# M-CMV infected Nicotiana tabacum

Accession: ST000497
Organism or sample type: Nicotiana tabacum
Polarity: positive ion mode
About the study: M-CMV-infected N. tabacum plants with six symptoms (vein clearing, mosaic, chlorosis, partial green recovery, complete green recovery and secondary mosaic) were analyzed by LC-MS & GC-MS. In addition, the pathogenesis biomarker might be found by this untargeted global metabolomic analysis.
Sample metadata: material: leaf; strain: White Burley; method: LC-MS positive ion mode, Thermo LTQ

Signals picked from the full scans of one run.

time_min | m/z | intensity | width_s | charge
0.02 | 154.8 | 5.9e5 | 2 | 1
0.02 | 136.9 | 3.0e5 | 2 | -
0.02 | 151.0 | 1.6e5 | 2 | -
0.02 | 164.9 | 1.2e5 | 2 | -
0.02 | 182.9 | 1.2e5 | 2 | -
0.53 | 146.2 | 1.2e6 | 5 | 1
0.53 | 180.2 | 3.0e5 | 5 | -
0.53 | 250.0 | 1.8e5 | 5 | -
0.54 | 138.8 | 4.2e6 | 5 | -
0.54 | 164.2 | 8.6e4 | 3 | -
0.55 | 184.6 | 7.3e5 | 5 | -
0.55 | 167.8 | 1.4e5 | 5 | -
0.55 | 278.0 | 8.0e4 | 2 | -
0.55 | 166.2 | 1.2e6 | 4 | -
0.55 | 156.7 | 4.4e5 | 3 | -
0.55 | 234.0 | 1.9e5 | 5 | -
0.55 | 212.5 | 1.4e5 | 5 | -
0.55 | 198.7 | 9.0e4 | 5 | -
0.56 | 122.9 | 5.7e6 | 5 | 1
0.56 | 150.9 | 2.7e6 | 5 | -
0.56 | 136.8 | 1.5e6 | 5 | -
0.56 | 152.9 | 1.1e6 | 5 | 1
0.56 | 138.2 | 1.0e6 | 2 | -
0.56 | 180.8 | 9.3e5 | 5 | -
0.56 | 120.9 | 8.7e5 | 5 | -
0.56 | 194.7 | 8.6e5 | 5 | 1
0.56 | 234.7 | 7.2e5 | 5 | 1
0.56 | 164.8 | 7.1e5 | 5 | -
0.56 | 105.0 | 6.5e5 | 5 | 1
0.56 | 148.9 | 5.9e5 | 5 | -
0.56 | 218.8 | 5.7e5 | 5 | -
0.56 | 184.0 | 3.6e5 | 3 | -
0.56 | 250.5 | 3.3e5 | 4 | -
0.56 | 119.0 | 2.6e5 | 5 | -
0.56 | 220.9 | 2.3e5 | 5 | -
0.56 | 133.0 | 2.0e5 | 5 | -
0.56 | 262.7 | 1.5e5 | 4 | -
0.56 | 248.2 | 1.3e5 | 3 | -
0.56 | 140.9 | 9.5e4 | 5 | -
0.56 | 246.9 | 8.9e4 | 5 | -
0.56 | 139.9 | 8.5e4 | 5 | -
0.56 | 216.9 | 7.6e4 | 5 | -
0.57 | 166.8 | 5.3e6 | 5 | -
0.57 | 152.0 | 6.7e5 | 5 | -
0.57 | 89.1 | 4.7e5 | 5 | -
0.57 | 232.8 | 2.3e5 | 5 | -
0.57 | 134.9 | 2.1e5 | 5 | -
0.57 | 178.9 | 2.1e5 | 5 | -
0.57 | 219.9 | 2.1e5 | 5 | -
0.57 | 142.9 | 1.1e5 | 5 | -
0.57 | 264.8 | 8.1e4 | 5 | 1
0.57 | 362.5 | 7.2e4 | 5 | -
0.57 | 221.9 | 7.1e4 | 5 | -
0.57 | 183.1 | 1.0e5 | 4 | -
0.58 | 156.1 | 1.8e5 | 5 | -
0.59 | 250.8 | 9.6e4 | 2 | -
0.61 | 321.0 | 1.3e5 | 2 | -
0.61 | 420.8 | 9.3e4 | 2 | -
0.61 | 504.7 | 7.9e4 | 3 | -
0.61 | 488.7 | 7.3e4 | 2 | -
0.61 | 550.8 | 7.3e4 | 3 | -
0.61 | 404.8 | 7.2e4 | 2 | 1
0.62 | 112.0 | 1.4e5 | 4 | -
0.62 | 626.6 | 2.3e5 | 2 | 1
0.62 | 84.9 | 1.6e5 | 4 | -
0.62 | 710.5 | 1.5e5 | 3 | -
0.62 | 202.0 | 1.1e5 | 2 | -
0.62 | 376.2 | 7.7e4 | 3 | -
0.63 | 168.8 | 1.3e6 | 2 | -
0.63 | 206.9 | 1.1e6 | 2 | 1
0.63 | 290.9 | 9.0e5 | 2 | -
0.63 | 542.7 | 5.7e5 | 2 | 1
0.63 | 374.7 | 5.4e5 | 2 | -
0.63 | 458.7 | 4.4e5 | 2 | 1
0.63 | 544.7 | 2.9e5 | 2 | -
0.63 | 460.8 | 2.1e5 | 3 | -
0.63 | 628.7 | 1.6e5 | 2 | -
0.63 | 164.1 | 1.6e5 | 4 | -
0.63 | 712.5 | 1.2e5 | 2 | 1
0.63 | 794.5 | 1.0e5 | 2 | 1
0.63 | 796.6 | 9.6e4 | 2 | 1
0.63 | 526.8 | 9.5e4 | 2 | -
0.63 | 209.0 | 3.6e5 | 2 | -
0.63 | 376.8 | 1.9e5 | 2 | -
0.63 | 462.9 | 9.4e4 | 2 | 1
0.63 | 546.8 | 8.9e4 | 2 | 1
0.63 | 630.7 | 8.1e4 | 1 | 1
0.63 | 380.8 | 7.9e4 | 2 | -
0.63 | 714.5 | 7.1e4 | 2 | -
0.64 | 171.0 | 6.5e5 | 1 | 1
0.64 | 213.0 | 1.7e5 | 2 | -
0.64 | 379.0 | 1.4e5 | 1 | -
0.65 | 133.0 | 6.5e6 | 1 | 1
0.65 | 175.1 | 1.1e6 | 1 | 1
0.65 | 185.0 | 3.2e5 | 1 | -
0.65 | 156.1 | 1.7e5 | 1 | -
0.65 | 266.1 | 8.2e4 | 1 | -
0.65 | 399.3 | 8.1e4 | 1 | -
0.65 | 104.0 | 6.3e6 | 1 | 1
0.65 | 278.9 | 9.5e5 | 2 | 1
0.65 | 292.3 | 6.3e5 | 2 | -
0.65 | 225.1 | 4.6e5 | 1 | 1
0.65 | 184.2 | 1.2e5 | 2 | -
0.66 | 147.0 | 3.2e7 | 2 | 1
0.66 | 292.9 | 2.8e6 | 1 | 1
0.66 | 90.0 | 7.7e5 | 2 | -
0.66 | 577.7 | 1.4e5 | 2 | 1
0.66 | 585.0 | 1.0e5 | 1 | -
0.66 | 585.8 | 7.2e4 | 2 | -
0.67 | 120.0 | 1.2e6 | 3 | 1
0.67 | 130.1 | 1.2e5 | 2 | -
0.68 | 307.0 | 1.8e5 | 2 | -
0.69 | 170.0 | 6.6e5 | 3 | 1
0.69 | 357.1 | 3.4e5 | 3 | 1
0.69 | 201.9 | 2.7e5 | 3 | 1
0.69 | 334.9 | 1.8e5 | 2 | 1
0.69 | 188.0 | 1.7e5 | 3 | -
0.69 | 375.0 | 1.7e5 | 2 | 1
0.69 | 356.2 | 1.7e5 | 2 | -
0.69 | 339.2 | 1.7e5 | 2 | 1
0.69 | 411.4 | 1.0e5 | 2 | 1
0.69 | 291.0 | 7.5e4 | 2 | -
0.69 | 204.2 | 1.7e5 | 4 | -
0.69 | 176.1 | 1.2e5 | 2 | -
0.69 | 187.1 | 1.0e5 | 3 | -
0.69 | 350.0 | 7.4e4 | 2 | 1
0.69 | 265.1 | 7.2e4 | 1 | 1
0.70 | 205.1 | 1.0e6 | 3 | 1
0.70 | 169.0 | 3.4e5 | 3 | -
0.70 | 163.0 | 2.8e5 | 4 | -
0.70 | 177.1 | 8.4e4 | 3 | -
0.70 | 145.0 | 8.2e4 | 3 | -
0.71 | 198.0 | 4.8e5 | 3 | 1
0.71 | 309.2 | 1.8e5 | 2 | 1
0.72 | 118.0 | 4.5e5 | 2 | -
0.72 | 242.1 | 2.7e5 | 2 | 1
0.72 | 137.0 | 1.8e5 | 3 | -
0.73 | 138.0 | 1.7e5 | 2 | 1
0.73 | 154.0 | 9.3e4 | 3 | -
0.73 | 191.1 | 3.1e5 | 2 | 1
0.73 | 93.0 | 1.1e5 | 3 | 1
0.74 | 374.3 | 1.9e5 | 3 | -
0.75 | 116.0 | 1.1e6 | 2 | 1
0.75 | 230.9 | 1.2e5 | 2 | 1
0.75 | 150.1 | 7.2e4 | 2 | -
0.75 | 86.0 | 5.3e5 | 1 | 1
0.75 | 434.1 | 1.4e5 | 2 | 1
0.75 | 234.1 | 7.5e4 | 1 | -
0.76 | 193.0 | 2.0e5 | 3 | 1
0.76 | 276.2 | 1.1e5 | 2 | 1
0.77 | 272.1 | 9.7e4 | 2 | 1
0.77 | 161.1 | 7.7e4 | 2 | -
0.77 | 98.0 | 4.5e5 | 2 | 1
0.77 | 226.1 | 2.0e5 | 3 | 1
0.79 | 286.1 | 6.6e5 | 2 | 1
0.79 | 118.0 | 1.6e5 | 2 | -
0.80 | 210.0 | 1.1e6 | 2 | 1
0.80 | 274.2 | 9.8e4 | 2 | 1
0.81 | 131.1 | 3.4e5 | 2 | 1
0.81 | 242.0 | 1.2e5 | 8 | -
0.81 | 247.8 | 9.3e4 | 2 | -
0.82 | 175.1 | 5.5e5 | 2 | 1
0.82 | 360.1 | 6.1e5 | 2 | 1
0.82 | 174.2 | 1.6e5 | 2 | -
0.82 | 91.0 | 7.9e4 | 20 | -
0.83 | 335.2 | 1.0e5 | 2 | 1
0.84 | 255.1 | 6.8e5 | 2 | 1
0.84 | 168.0 | 9.8e4 | 3 | -
0.85 | 144.1 | 1.2e5 | 2 | -
0.85 | 179.2 | 7.1e4 | 2 | -
0.85 | 150.1 | 1.7e5 | 2 | -
0.87 | 102.0 | 1.1e6 | 2 | 1
0.87 | 84.0 | 9.0e5 | 3 | 1
0.87 | 330.2 | 9.8e4 | 2 | 1
0.89 | 152.0 | 1.4e6 | 3 | 1
0.89 | 135.0 | 1.9e5 | 4 | -
0.89 | 322.0 | 1.3e5 | 4 | 1
0.89 | 161.1 | 7.1e4 | 2 | -
0.90 | 321.9 | 1.1e5 | 3 | 1
0.91 | 136.0 | 3.5e6 | 2 | 1
0.96 | 146.1 | 4.0e5 | 2 | -
0.96 | 118.0 | 4.8e6 | 2 | 1
0.96 | 244.1 | 2.5e5 | 2 | 1
0.96 | 234.9 | 1.9e5 | 2 | 1
0.96 | 190.9 | 7.1e4 | 2 | -
0.98 | 515.4 | 2.4e5 | 2 | 1
0.99 | 130.1 | 2.7e5 | 2 | 1
1.00 | 256.1 | 3.8e5 | 2 | 1
1.00 | 242.1 | 8.2e4 | 2 | -
1.03 | 189.1 | 7.4e4 | 3 | -
1.05 | 132.1 | 4.3e5 | 2 | -
1.06 | 168.0 | 2.2e5 | 3 | -
1.08 | 170.0 | 5.0e6 | 2 | 1
1.08 | 339.0 | 2.3e5 | 2 | 1
1.09 | 149.1 | 2.1e6 | 2 | 1
1.10 | 515.3 | 2.9e5 | 2 | 1
1.11 | 240.2 | 5.3e5 | 2 | 1
1.12 | 414.9 | 8.1e4 | 2 | 1
1.12 | 153.0 | 2.2e7 | 2 | 1
1.12 | 304.1 | 1.8e5 | 2 | -
